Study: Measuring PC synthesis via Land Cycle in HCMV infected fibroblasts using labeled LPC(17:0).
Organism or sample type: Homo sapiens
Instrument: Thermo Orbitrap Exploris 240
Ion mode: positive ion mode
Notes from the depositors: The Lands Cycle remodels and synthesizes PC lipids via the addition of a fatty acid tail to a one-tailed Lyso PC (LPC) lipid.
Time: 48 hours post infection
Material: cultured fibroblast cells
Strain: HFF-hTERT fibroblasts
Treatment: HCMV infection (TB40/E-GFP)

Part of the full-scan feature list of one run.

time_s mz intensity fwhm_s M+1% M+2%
366 431.2427 3.7e4 9 - -
366 233.0546 2.7e4 45 - -
366 762.5276 2.4e4 4 - -
367 953.7049 5.9e4 8 61 -
367 746.5693 5.9e4 16 57 -
367 907.2596 5.3e4 20 - -
367 402.2083 3.4e4 31 - -
367 275.1642 2.7e4 4 - -
368 648.4057 5.9e4 4 - -
368 421.3221 4.9e4 16 - -
368 813.5451 4.4e4 7 - -
368 621.3861 3.8e4 4 - -
368 470.3681 3.4e4 19 - -
368 475.3997 3.3e4 17 - -
368 214.2165 2.9e4 43 - -
368 449.2726 2.6e4 4 - -
368 323.2255 4.0e4 23 - -
368 467.4936 3.3e4 9 - -
368 427.2822 3.1e4 16 - -
368 276.1957 3.0e4 8 - -
368 243.1957 2.5e4 4 - -
369 640.5512 5.7e4 7 55 -
369 282.9051 3.6e4 23 - -
369 683.3190 3.4e4 10 - -
369 772.5855 2.9e4 4 - -
369 297.0824 2.6e4 17 - -
369 249.1848 2.4e4 8 - -
370 542.4493 5.7e4 4 - -
370 350.8924 3.8e4 9 - -
370 482.4051 3.6e4 14 - -
370 471.4045 3.4e4 15 - -
370 467.1652 3.1e4 33 - -
370 773.5895 2.8e4 8 - -
370 322.3186 4.2e4 18 - -
370 338.2843 4.0e4 23 - -
370 400.2879 3.1e4 3 - -
370 661.4923 3.0e4 9 - -
371 522.4425 5.6e4 16 - -
371 430.2587 3.3e4 11 - -
371 217.1071 3.3e4 11 - -
371 433.2501 2.9e4 4 - -
371 271.2267 2.7e4 3 - -
372 506.3388 3.6e4 15 - -
372 736.6084 3.9e4 7 - -
373 492.4263 5.5e4 71 - -
373 934.6405 4.9e4 6 - -
375 532.4355 3.9e4 6 51 -
375 573.4919 3.8e4 19 - -
375 701.5800 3.2e4 6 - -
375 463.3530 2.4e4 15 - -
376 544.4569 6.1e4 11 50 -
377 504.4166 4.0e4 13 - -
377 282.2216 2.5e4 8 - -
377 523.3393 2.4e4 15 - -
377 519.1388 2.5e4 11 - -
378 716.2298 3.6e4 6 71 -
378 275.1642 3.5e4 13 - -
378 409.3103 3.0e4 11 - -
379 293.1746 3.0e4 10 - -
379 434.3347 2.9e4 18 - -
380 588.5104 4.4e4 13 - -
380 485.3854 3.0e4 17 - -
380 426.3425 2.6e4 18 - -
381 558.4215 3.5e4 21 - -
381 548.3581 2.4e4 6 - -
382 718.5353 3.3e4 7 - -
382 776.6765 3.2e4 8 - -
382 453.3939 3.1e4 12 - -
382 493.3861 2.7e4 12 - -
382 761.5887 5.5e4 19 - -
382 518.4494 2.7e4 20 - -
385 503.4296 2.4e4 19 - -
385 341.3607 4.1e4 12 - -
387 512.2641 2.7e4 38 - -
387 534.4517 5.7e4 20 43 -
387 455.3134 4.1e4 20 - -
389 765.6157 4.5e4 13 57 -
391 640.5874 3.6e4 8 40 -
392 607.2098 2.5e4 11 - -
395 786.6009 5.4e4 13 64 -
395 662.4991 2.7e4 9 - -
397 529.4103 2.8e4 20 - -
398 469.3289 3.5e4 18 - -
400 512.5039 5.5e4 11 - -
401 790.2483 2.6e4 5 78 -
402 625.6434 2.4e4 4 - -
403 548.4672 5.0e4 16 - -
403 428.4099 3.1e4 6 - -
404 553.3898 5.7e4 8 - -
404 559.5166 4.7e4 5 - -
404 282.2791 3.6e4 13 - -
405 624.6406 5.2e4 5 - -
405 732.5534 3.8e4 6 - -
405 516.3321 3.3e4 18 - -
405 722.5932 3.1e4 4 - -
406 448.3502 3.6e4 16 - -
406 610.4101 3.1e4 40 - -
406 614.1804 3.3e4 25 - -
406 618.5131 2.5e4 6 - -
407 538.1628 4.7e4 8 - -
